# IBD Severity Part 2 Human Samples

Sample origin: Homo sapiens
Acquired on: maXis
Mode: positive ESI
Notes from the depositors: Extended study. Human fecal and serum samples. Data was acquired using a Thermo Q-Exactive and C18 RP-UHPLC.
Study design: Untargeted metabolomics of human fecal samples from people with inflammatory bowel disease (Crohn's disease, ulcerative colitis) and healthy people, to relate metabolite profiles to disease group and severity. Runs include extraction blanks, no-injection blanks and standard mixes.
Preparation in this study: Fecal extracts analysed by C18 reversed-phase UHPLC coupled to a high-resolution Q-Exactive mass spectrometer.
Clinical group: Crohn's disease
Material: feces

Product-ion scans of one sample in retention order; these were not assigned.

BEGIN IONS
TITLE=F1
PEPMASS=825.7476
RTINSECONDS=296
87.0436 13
89.0602 39
102.0677 10
113.0594 10
117.0892 7
124.0793 18
131.0691 9
133.0855 100
144.0760 10
146.0942 17
155.1002 13
166.0904 21
168.1072 11
175.0966 10
177.1131 74
178.1158 5
188.1046 22
199.1253 31
210.1173 18
212.1315 7
219.1228 6
221.1387 34
232.1279 14
243.1500 18
254.1455 6
265.1640 17
309.1866 9
419.2208 6
END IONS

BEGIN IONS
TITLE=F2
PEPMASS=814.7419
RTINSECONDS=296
87.0447 24
89.0602 35
111.0746 7
113.0614 7
117.0935 16
124.0786 10
131.0711 13
133.0858 100
146.0952 30
155.0992 15
161.1179 7
166.0901 26
168.1080 10
175.0980 12
177.1118 34
188.1034 14
190.1223 21
199.1286 14
210.1153 9
212.1387 12
219.1216 7
221.1389 31
223.1596 7
243.1496 7
265.1646 25
276.1573 13
301.8436 9
397.2588 7
END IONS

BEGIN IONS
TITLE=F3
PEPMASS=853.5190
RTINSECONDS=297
87.0439 18
89.0603 61
102.0672 15
113.0603 10
117.0917 16
124.0807 29
131.0706 10
133.0863 100
144.0771 18
146.0938 24
155.0997 26
157.0870 7
166.0911 9
168.1066 14
175.0972 13
177.1123 86
178.1155 8
188.1033 10
190.1207 14
199.1264 26
210.1172 12
212.1350 11
219.1209 14
221.1391 38
232.1299 11
243.1512 21
265.1671 21
309.1918 8
END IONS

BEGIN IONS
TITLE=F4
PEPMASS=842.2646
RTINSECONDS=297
87.0442 15
89.0603 61
102.0672 12
115.0789 6
117.0913 19
124.0814 23
131.0709 9
133.0862 100
134.0896 6
144.0780 8
146.0939 36
155.0999 24
166.0904 8
168.1086 19
175.0960 15
177.1132 97
188.1038 6
190.1212 13
199.1257 39
210.1162 6
212.1341 12
219.1198 6
221.1391 60
243.1516 20
265.1657 20
309.1927 9
353.2186 7
441.2702 10
END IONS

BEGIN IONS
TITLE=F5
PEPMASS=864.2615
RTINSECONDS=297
87.0431 8
89.0602 48
102.0689 9
117.0910 16
124.0807 21
131.0726 8
133.0861 100
134.0903 8
146.0940 21
155.0982 15
161.1178 6
166.0895 15
168.1077 15
175.0963 15
177.1128 76
188.1053 6
190.1209 19
199.1256 23
210.1170 12
212.1321 6
221.1396 39
232.1270 11
243.1536 15
254.1419 17
265.1646 29
276.1557 9
309.1885 9
353.2214 8
END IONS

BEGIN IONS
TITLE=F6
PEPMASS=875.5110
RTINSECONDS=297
87.0444 17
89.0600 51
102.0664 12
117.0906 22
124.0804 14
133.0859 98
146.0934 20
155.0993 28
161.1174 14
166.0895 38
168.1061 24
175.0975 22
177.1125 100
188.1028 23
190.1222 14
199.1255 35
210.1161 14
219.1238 13
221.1395 74
232.1300 18
243.1501 31
254.1432 30
265.1652 35
276.1543 19
309.1912 22
353.2159 14
529.3271 12
875.5070 25
END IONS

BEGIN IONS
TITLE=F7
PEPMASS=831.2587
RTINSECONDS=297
73.0294 7
87.0441 18
89.0602 45
102.0686 10
124.0838 18
131.0730 9
133.0852 100
134.0896 17
144.0798 7
146.0944 24
168.1084 18
175.0952 15
177.1128 60
188.1059 11
190.1220 11
199.1286 10
201.1110 7
212.1327 9
219.1192 16
221.1377 35
237.1392 8
243.1512 14
265.1679 14
309.1919 13
327.1988 7
353.2046 8
397.2486 7
485.3016 7
END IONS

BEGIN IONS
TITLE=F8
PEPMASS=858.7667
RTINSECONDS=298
87.0439 9
89.0604 36
102.0667 8
117.0911 12
124.0805 18
133.0858 100
144.0771 13
146.0941 15
155.0986 19
157.0844 8
161.1187 11
166.0897 7
168.1051 9
175.0982 7
177.1135 66
188.1036 22
190.1204 13
199.1268 21
219.1228 10
221.1386 31
232.1312 13
243.1506 20
254.1412 9
265.1669 22
287.1809 6
309.1868 11
310.1946 5
327.2030 6
END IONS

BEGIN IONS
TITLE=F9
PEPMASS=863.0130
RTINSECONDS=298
87.0443 15
89.0605 51
102.0676 8
117.0911 21
124.0814 23
131.0711 13
133.0862 100
134.0910 9
144.0781 6
146.0940 25
155.0998 14
159.1014 6
166.0896 9
168.1075 13
175.0969 12
177.1125 80
190.1189 11
199.1253 30
210.1173 6
212.1334 9
219.1201 7
221.1397 44
222.1412 8
232.1308 10
243.1529 15
265.1632 20
309.1902 12
441.2696 6
END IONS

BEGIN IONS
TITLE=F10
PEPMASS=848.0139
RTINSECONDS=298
87.0457 13
89.0604 37
102.0683 13
117.0906 14
124.0811 31
131.0716 11
133.0854 100
144.0770 14
146.0957 28
155.1036 8
161.1140 7
168.1067 13
175.0957 17
177.1122 85
188.1034 17
190.1200 19
199.1234 8
210.1207 7
212.1343 16
221.1377 30
243.1515 16
254.1434 12
263.1468 10
265.1636 9
276.1524 7
309.1912 23
353.2220 9
459.2838 7
END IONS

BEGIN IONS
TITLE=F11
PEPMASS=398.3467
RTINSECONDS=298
98.0970 4
398.3427 100
END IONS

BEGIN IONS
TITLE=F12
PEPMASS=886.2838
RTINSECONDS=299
87.0446 12
89.0606 41
102.0680 10
117.0903 16
124.0810 12
131.0710 7
133.0863 100
144.0771 12
146.0959 19
155.1000 15
156.1011 6
161.1203 11
166.0912 8
168.1082 16
175.0977 22
177.1127 73
188.1030 11
190.1212 14
199.1261 41
212.1381 7
219.1246 14
221.1395 67
232.1266 11
243.1518 15
265.1647 24
309.1902 12
353.2177 8
573.3480 6
END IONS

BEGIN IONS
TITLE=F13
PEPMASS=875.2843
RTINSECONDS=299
87.0449 13
89.0602 32
102.0681 15
117.0926 11
124.0804 21
131.0705 5
133.0866 100
144.0758 9
146.0943 22
155.1001 19
161.1161 9
166.0930 7
168.1086 9
175.0965 17
177.1130 79
190.1205 9
199.1248 23
203.1311 6
212.1336 6
219.1221 7
221.1402 51
243.1523 18
254.1419 9
265.1652 29
307.1721 5
309.1914 15
397.2416 6
485.2931 7
END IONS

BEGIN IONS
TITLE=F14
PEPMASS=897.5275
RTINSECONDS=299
87.0447 11
89.0602 44
102.0689 14
117.0917 22
124.0813 23
131.0712 15
133.0863 86
144.0798 9
146.0945 23
155.0982 14
157.0879 8
166.0890 11
168.1081 24
175.0993 16
177.1125 100
178.1165 8
188.1036 14
190.1196 10
199.1261 43
212.1331 12
219.1239 15
221.1402 30
232.1341 8
243.1515 23
254.1412 10
263.1494 8
265.1635 30
309.1929 22
END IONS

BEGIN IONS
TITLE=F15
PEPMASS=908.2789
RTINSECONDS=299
87.0445 16
89.0603 39
117.0920 18
124.0816 17
131.0720 12
133.0865 100
146.0945 15
155.0982 40
166.0922 23
168.1074 31
175.0984 19
177.1127 79
188.1055 22
190.1223 16
199.1261 20
201.1130 10
210.1159 12
212.1349 19
219.1250 11
221.1390 59
232.1297 14
234.1474 13
243.1515 23
254.1431 10
265.1653 23
309.1920 10
353.2181 13
661.4019 8
END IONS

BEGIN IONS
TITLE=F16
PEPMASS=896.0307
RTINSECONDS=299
87.0456 11
89.0607 49
102.0678 12
117.0917 22
124.0808 16
131.0712 10
133.0871 90
146.0948 21
155.0997 21
159.1059 7
161.1152 9
168.1075 12
175.0979 9
177.1125 100
178.1166 8
188.1038 10
190.1237 13
199.1272 26
212.1317 18
219.1221 8
221.1387 41
243.1520 25
265.1659 29
287.1790 9
309.1898 16
397.2484 8
441.2646 8
573.3499 7
END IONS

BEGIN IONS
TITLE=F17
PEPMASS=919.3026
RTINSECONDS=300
87.0441 7
89.0593 39
102.0679 9
117.0911 16
124.0805 23
133.0854 100
134.0901 8
146.0935 11
155.0982 22
161.1184 10
166.0887 7
168.1049 13
175.0945 14
177.1105 63
199.1234 27
210.1170 8
212.1335 9
219.1222 18
221.1390 57
232.1284 8
243.1504 24
254.1397 9
265.1650 30
309.1906 14
353.2141 8
441.2685 7
573.3430 8
617.3652 9
END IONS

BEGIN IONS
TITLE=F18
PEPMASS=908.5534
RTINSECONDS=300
87.0444 20
89.0601 39
117.0901 14
124.0796 26
131.0690 14
133.0854 100
144.0783 10
146.0923 16
155.0983 36
157.0861 16
159.1007 13
161.1169 12
168.1060 19
175.0954 17
177.1126 70
178.1140 10
199.1238 39
212.1309 18
219.1179 13
221.1364 60
232.1267 19
234.1452 16
243.1490 36
265.1643 17
276.1524 11
283.1779 10
309.1906 19
353.2133 10
END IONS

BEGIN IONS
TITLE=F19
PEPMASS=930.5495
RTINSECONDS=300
89.0593 26
113.0596 19
117.0902 13
133.0860 100
134.0872 7
144.0764 11
146.0944 19
155.0976 19
161.1158 7
166.0894 11
168.1055 9
175.0962 14
177.1122 73
178.1138 7
188.1081 7
190.1218 12
199.1255 21
201.1132 11
210.1184 17
212.1325 20
219.1225 9
221.1378 60
243.1513 35
254.1413 10
265.1638 40
267.1808 8
309.1871 14
353.2173 11
END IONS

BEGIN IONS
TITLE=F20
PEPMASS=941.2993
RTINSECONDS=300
87.0431 26
89.0609 40
102.0673 19
113.0583 14
117.0917 17
124.0792 24
133.0857 100
144.0777 12
147.0991 9
155.0976 16
168.1064 11
175.1050 10
177.1114 86
188.1038 13
190.1190 21
199.1271 26
210.1153 10
212.1338 17
221.1350 39
243.1505 33
265.1626 30
286.1729 10
287.1757 11
309.1909 19
351.1989 11
397.2407 14
441.2660 12
749.4546 10
END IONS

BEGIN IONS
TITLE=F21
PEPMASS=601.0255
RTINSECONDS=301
73.0279 9
80.0549 10
87.0444 14
89.0596 71
102.0675 44
111.0733 4
113.0596 3
117.0910 5
124.0804 49
131.0710 9
133.0856 100
134.0892 6
144.0766 18
146.0945 27
155.0980 17
166.0896 16
168.1067 15
175.0945 5
177.1117 54
178.1149 3
188.1015 14
190.1205 5
199.1237 7
210.1169 7
221.1358 16
232.1288 8
265.1623 5
437.2321 6
END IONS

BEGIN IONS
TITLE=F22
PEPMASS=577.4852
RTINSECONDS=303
73.0281 14
80.0540 24
87.0432 11
89.0592 66
102.0667 43
117.0897 6
124.0799 53
131.0689 7
133.0852 100
137.0619 4
144.0761 24
146.0929 30
155.0980 12
166.0891 23
168.1051 11
175.0898 7
177.1113 52
178.1144 6
188.1020 19
190.1188 5
199.1232 5
210.1138 8
221.1373 13
232.1268 8
254.1395 4
265.1613 4
481.2579 5
525.2839 4
END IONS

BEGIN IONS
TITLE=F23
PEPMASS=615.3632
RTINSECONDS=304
80.0542 22
87.0430 13
89.0593 59
102.0664 26
117.0893 16
124.0809 21
133.0857 100
144.0760 47
146.0924 26
155.0959 23
166.0887 31
168.1058 13
175.0851 12
177.1107 47
188.1012 36
210.1141 17
221.1160 19
221.1364 14
232.1304 21
235.7953 13
254.1392 23
262.1205 13
265.1533 17
331.1752 14
481.2523 12
604.6169 15
604.7576 14
613.3251 12
END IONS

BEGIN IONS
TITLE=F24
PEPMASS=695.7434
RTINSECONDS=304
73.0288 7
80.0554 8
87.0440 16
89.0601 50
102.0678 35
117.0920 13
124.0813 39
133.0871 100
134.0886 7
144.0778 21
146.0954 38
155.0982 22
166.0901 24
168.1076 15
175.0955 10
177.1127 71
178.1157 7
188.1040 25
190.1227 8
199.1262 16
210.1176 17
212.1350 8
221.1390 33
232.1300 16
245.1379 7
254.1462 15
265.1652 10
276.1566 7
END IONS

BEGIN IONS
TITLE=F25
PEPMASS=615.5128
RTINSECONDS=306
73.0290 10
80.0560 16
87.0444 26
89.0601 64
90.0642 8
102.0679 57
117.0917 9
124.0815 40
131.0698 14
133.0868 100
134.0884 8
144.0779 19
146.0939 29
155.1005 18
166.0909 24
168.1077 12
177.1129 59
178.1176 5
188.1051 12
190.1210 7
199.1267 8
210.1186 16
221.1401 13
232.1312 6
254.1430 13
265.1652 6
309.1896 6
613.3423 6
END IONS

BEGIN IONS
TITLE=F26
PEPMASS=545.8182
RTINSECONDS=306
73.0282 8
80.0560 13
87.0450 7
89.0598 18
90.0630 6
102.0690 13
111.0722 6
124.0801 21
133.0871 42
144.0750 8
146.0935 15
162.1130 100
163.1171 21
166.0906 10
168.1099 5
174.0743 10
175.0852 8
177.1137 14
210.1183 9
221.1380 11
236.1232 5
350.8942 9
393.2284 5
467.8825 5
484.2117 13
512.7677 7
543.2996 9
544.3022 5
END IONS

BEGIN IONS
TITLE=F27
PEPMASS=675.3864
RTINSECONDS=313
73.0278 11
87.0457 8
89.0602 31
102.0685 32
113.0611 9
117.0939 8
124.0811 49
133.0860 100
144.0768 20
146.0947 39
155.0996 14
166.0901 24
168.1086 27
175.0973 8
177.1133 31
188.1035 13
193.1150 9
199.1268 6
210.1171 23
221.1416 17
232.1321 13
243.1535 6
254.1455 12
263.1451 7
283.1740 10
298.6715 10
481.2601 7
569.3115 7
END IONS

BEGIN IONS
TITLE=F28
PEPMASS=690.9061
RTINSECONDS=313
80.0550 18
89.0604 61
102.0677 38
117.0910 7
124.0820 38
133.0868 100
144.0780 16
146.0943 41
155.1006 11
163.0821 6
166.0913 20
168.1085 17
175.0928 9
177.1121 59
179.1049 7
188.1034 19
190.1195 15
199.1269 24
221.1223 8
221.1394 14
242.1472 8
250.8031 9
254.1418 13
265.1602 7
350.1893 6
481.2722 7
633.2984 10
689.3705 6
END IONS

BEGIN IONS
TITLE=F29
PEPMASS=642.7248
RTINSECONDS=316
73.0294 27
80.0554 17
87.0440 18
89.0611 74
102.0663 43
103.0406 12
117.0960 15
124.0812 56
133.0864 100
144.0768 27
146.0935 36
155.0981 18
165.0933 12
168.1064 29
177.1146 58
188.1075 17
193.1183 15
210.1089 18
221.1332 18
353.2166 15
496.7719 13
END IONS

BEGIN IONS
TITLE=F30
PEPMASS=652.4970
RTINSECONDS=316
73.0285 19
75.0327 6
80.0547 15
87.0431 7
89.0614 35
102.0676 13
124.0816 15
133.0866 100
146.0952 22
155.0993 20
157.0898 5
166.0922 10
168.1083 10
175.0995 5
177.1142 34
188.1031 11
199.1263 10
221.1402 9
232.1250 9
236.1279 5
283.1687 7
349.1949 5
520.9734 5
576.0666 5
596.5541 5
605.1714 6
611.3417 5
626.9632 5
END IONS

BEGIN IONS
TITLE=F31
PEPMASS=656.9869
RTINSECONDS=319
73.0283 12
73.0632 5
80.0545 6
87.0443 7
89.0600 40
90.0638 5
102.0686 30
111.0731 5
113.0625 5
117.0930 6
124.0814 40
131.0735 6
133.0866 100
134.0903 5
144.0765 14
146.0939 22
155.0996 16
159.1011 6
166.0928 8
168.1084 15
175.0966 6
177.1128 34
188.1053 10
190.1220 11
199.1230 8
210.1160 7
221.1381 9
437.2360 6
END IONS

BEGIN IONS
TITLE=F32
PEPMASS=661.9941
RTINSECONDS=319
80.0546 21
87.0447 12
89.0600 55
102.0682 44
124.0809 74
133.0864 100
134.0922 7
144.0765 26
146.0949 36
147.0963 6
155.0993 43
157.0848 7
161.1195 7
166.0914 24
168.1083 35
177.1125 68
178.1194 7
188.1038 17
190.1252 8
199.1282 8
219.1233 6
221.1385 24
232.1313 11
243.1538 5
265.1674 6
547.3372 6
611.3305 5
658.3665 7
END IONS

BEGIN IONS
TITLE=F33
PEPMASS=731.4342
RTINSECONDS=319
80.0544 12
87.0442 16
89.0614 47
102.0674 21
115.0762 14
117.0927 10
124.0821 23
131.0710 9
133.0864 100
134.0862 6
144.0770 8
146.0944 26
155.1022 15
166.0920 15
168.1112 8
175.0911 12
177.1131 55
188.1041 18
190.1241 20
221.1401 21
231.1354 6
232.1303 8
254.1414 14
265.1640 23
309.1731 13
353.2103 8
393.2081 6
435.2513 6
END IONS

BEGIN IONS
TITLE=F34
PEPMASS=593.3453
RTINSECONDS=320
73.0294 14
80.0539 9
87.0457 9
89.0601 41
102.0669 32
124.0813 10
133.0870 47
155.1010 8
168.1047 8
175.0974 10
177.1130 7
180.1029 100
196.0874 8
201.1136 7
221.1378 7
303.1123 6
303.1680 30
304.1743 10
324.8934 5
468.2548 8
470.2609 17
471.2572 7
END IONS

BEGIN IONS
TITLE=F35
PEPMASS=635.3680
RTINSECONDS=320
58.0424 12
73.0284 60
80.0548 44
87.0445 16
89.0606 78
102.0678 45
111.0754 9
117.0931 12
124.0818 40
131.0706 13
133.0864 100
144.0761 13
146.0934 13
155.1003 17
166.0899 13
167.0958 10
168.1057 12
177.1124 30
193.1119 9
221.1383 20
232.1306 17
239.1462 7
243.1203 6
254.1480 6
265.1555 8
365.1437 9
443.2285 7
569.3163 6
END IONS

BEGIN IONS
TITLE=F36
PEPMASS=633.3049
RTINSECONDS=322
73.0303 24
80.0546 11
87.0455 12
89.0594 61
102.0693 36
124.0818 37
133.0857 100
134.0906 10
146.0946 32
149.0873 9
166.0900 16
168.1087 13
175.0932 8
177.1146 23
188.1026 13
218.0964 9
219.1136 9
221.1389 14
232.1273 20
233.0712 21
240.1133 8
254.1416 8
265.1511 13
367.1575 8
393.2271 10
569.3040 10
613.3423 10
633.2994 17
END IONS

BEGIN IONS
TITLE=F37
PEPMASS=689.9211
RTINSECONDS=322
73.0300 18
80.0541 13
87.0447 16
89.0602 69
102.0684 32
117.0911 9
124.0816 71
133.0867 100
144.0776 22
146.0928 35
155.0986 24
166.0906 36
168.1063 15
175.0950 12
177.1132 77
178.1179 6
185.7849 8
188.1030 19
190.1209 21
193.1135 15
210.1125 10
212.1336 7
219.1167 7
221.1398 25
232.1277 6
235.7909 10
243.1564 7
265.1590 9
END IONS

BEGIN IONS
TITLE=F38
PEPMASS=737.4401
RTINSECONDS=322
73.0292 7
80.0536 9
87.0453 12
89.0601 46
102.0680 20
113.0600 8
117.0923 17
124.0812 21
131.0713 12
133.0868 100
144.0796 9
146.0951 30
155.1003 15
166.0911 25
168.1076 22
177.1130 52
188.1016 13
190.1219 11
199.1248 21
210.1170 16
221.1409 20
232.1273 7
243.1542 6
254.1396 6
265.1695 11
309.1925 5
375.1982 6
644.0096 11
END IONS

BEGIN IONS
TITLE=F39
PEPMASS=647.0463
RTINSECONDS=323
73.0294 18
80.0550 19
87.0445 9
89.0602 60
90.0637 5
102.0685 32
115.0753 5
117.0926 7
124.0812 59
131.0726 6
133.0864 100
144.0781 12
146.0942 28
155.0994 21
166.0903 22
168.1072 22
175.0951 8
177.1126 62
188.1071 6
190.1218 9
199.1270 11
210.1180 10
221.1397 27
232.1298 6
254.1429 13
265.1642 10
463.2531 6
644.0137 30
END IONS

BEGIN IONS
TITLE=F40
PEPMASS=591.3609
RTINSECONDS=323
73.0287 4
80.0548 12
89.0608 37
102.0664 20
120.0799 6
124.0814 23
133.0869 35
134.0895 5
144.0779 6
177.1128 27
180.1032 100
181.1048 8
221.1409 4
277.1046 4
303.1714 34
343.1711 5
423.1414 4
435.2152 4
470.2597 9
559.7856 4
567.1740 6
573.2633 6
END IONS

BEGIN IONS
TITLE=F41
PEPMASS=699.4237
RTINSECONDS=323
73.0291 9
80.0555 10
87.0461 11
89.0603 53
102.0679 21
113.0609 7
117.0915 5
124.0818 44
133.0865 100
134.0901 5
144.0780 19
146.0944 41
155.0994 15
166.0911 21
168.1053 14
175.0971 11
177.1132 67
178.1147 7
188.1045 14
190.1208 14
199.1262 19
210.1173 11
219.1225 9
221.1386 22
232.1302 7
243.1522 6
265.1633 6
644.0074 5
END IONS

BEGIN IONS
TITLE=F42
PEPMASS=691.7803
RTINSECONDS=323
73.0289 10
80.0550 22
87.0444 25
89.0595 61
90.0642 6
102.0672 11
117.0926 12
124.0818 54
131.0719 7
133.0870 100
144.0777 17
146.0952 36
155.0999 10
157.0919 5
166.0902 33
168.1076 12
177.1127 59
178.1172 8
188.1052 12
190.1202 7
199.1286 6
210.1178 12
221.1405 17
235.1250 5
243.1537 6
254.1430 17
265.1631 6
291.7653 7
END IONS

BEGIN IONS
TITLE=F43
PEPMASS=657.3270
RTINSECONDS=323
73.0290 9
80.0550 11
87.0444 12
89.0604 51
102.0683 33
103.0698 3
115.0735 4
117.0919 6
124.0811 56
131.0708 10
133.0868 100
134.0908 6
144.0776 11
146.0941 33
155.0991 15
166.0911 15
168.1062 16
175.0950 10
177.1128 49
188.1044 10
199.1258 5
210.1183 6
221.1392 15
232.1298 9
254.1436 6
265.1631 5
309.1885 5
569.3123 3
END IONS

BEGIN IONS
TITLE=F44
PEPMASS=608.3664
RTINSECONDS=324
73.0289 15
80.0545 22
87.0431 18
89.0595 69
90.0632 7
102.0675 49
115.0772 6
124.0817 66
133.0862 100
134.0914 14
144.0779 8
146.0932 30
155.0997 18
166.0901 15
168.1078 6
177.1129 54
178.1161 7
188.1044 22
190.1183 5
191.7674 6
193.1141 6
199.0990 5
199.1266 8
210.1163 12
221.1393 31
232.1274 10
248.1059 5
265.1634 6
END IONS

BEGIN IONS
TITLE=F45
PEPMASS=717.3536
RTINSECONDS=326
73.0278 7
80.0548 6
87.0448 18
89.0605 47
90.0619 5
102.0686 38
115.0747 6
117.0907 9
124.0810 54
133.0863 100
134.0905 5
144.0782 16
146.0946 44
155.0993 21
159.1048 7
166.0903 19
168.1077 25
175.0947 11
177.1127 64
188.1036 23
190.1228 14
199.1237 11
210.1166 13
221.1388 22
232.1299 9
254.1463 8
265.1639 10
276.1606 6
END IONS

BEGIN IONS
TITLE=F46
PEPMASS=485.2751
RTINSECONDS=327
73.0305 6
89.0601 6
119.0910 5
162.1129 100
163.1138 10
191.1101 5
296.8968 5
324.1652 12
373.8679 6
426.1952 15
END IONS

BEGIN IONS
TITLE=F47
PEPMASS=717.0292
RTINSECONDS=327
80.0543 11
87.0446 18
89.0598 50
102.0688 34
117.0918 9
124.0815 50
131.0696 9
133.0869 100
134.0901 8
144.0771 15
146.0940 45
155.1003 28
166.0905 22
168.1080 20
175.0955 7
177.1132 66
178.1185 9
188.1047 12
190.1222 8
199.1253 11
210.1184 7
212.1339 8
221.1395 32
232.1300 10
243.1518 7
254.1429 7
265.1635 11
276.1567 6
END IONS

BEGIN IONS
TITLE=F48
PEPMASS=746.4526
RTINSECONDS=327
73.0296 8
80.0552 14
87.0446 24
89.0600 80
102.0680 43
117.0931 9
124.0814 57
131.0715 11
133.0865 100
144.0782 30
146.0941 60
155.1005 13
164.1054 6
166.0892 16
168.1086 18
175.0978 7
177.1133 81
188.1048 16
190.1181 14
199.1282 28
210.1164 22
221.1395 32
232.1289 13
243.1534 7
254.1441 7
265.1638 7
309.1926 9
746.4447 9
END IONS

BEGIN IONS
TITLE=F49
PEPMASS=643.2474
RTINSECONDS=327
73.0288 8
80.0547 17
87.0451 11
89.0606 45
102.0684 46
117.0919 7
124.0817 51
131.0699 5
133.0865 100
134.0900 5
144.0774 19
146.0948 37
155.0994 20
166.0929 12
168.1077 22
175.0951 8
177.1126 50
178.1162 7
188.1042 14
190.1225 6
193.1101 5
199.1259 12
210.1216 7
219.1164 6
221.1367 14
232.1295 7
254.1440 10
569.3154 5
END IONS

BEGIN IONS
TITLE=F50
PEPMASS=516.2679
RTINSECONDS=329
411.2191 2
429.2337 29
430.2384 10
431.2452 4
447.2430 40
448.2414 7
449.2528 2
465.2521 100
466.2564 29
467.2571 7
483.2721 5
488.2644 2
493.2463 3
END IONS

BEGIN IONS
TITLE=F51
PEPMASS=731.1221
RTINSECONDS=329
80.0554 17
87.0435 11
89.0609 64
102.0685 42
115.0764 7
117.0901 13
124.0807 40
131.0697 6
133.0865 100
134.0902 9
144.0773 13
146.0949 51
155.0987 22
166.0905 26
168.1064 23
175.0973 12
177.1127 69
188.1052 10
190.1211 14
199.1265 20
210.1192 11
221.1125 5
221.1399 29
232.1316 13
243.1521 6
248.1329 6
265.1529 8
371.2333 6
END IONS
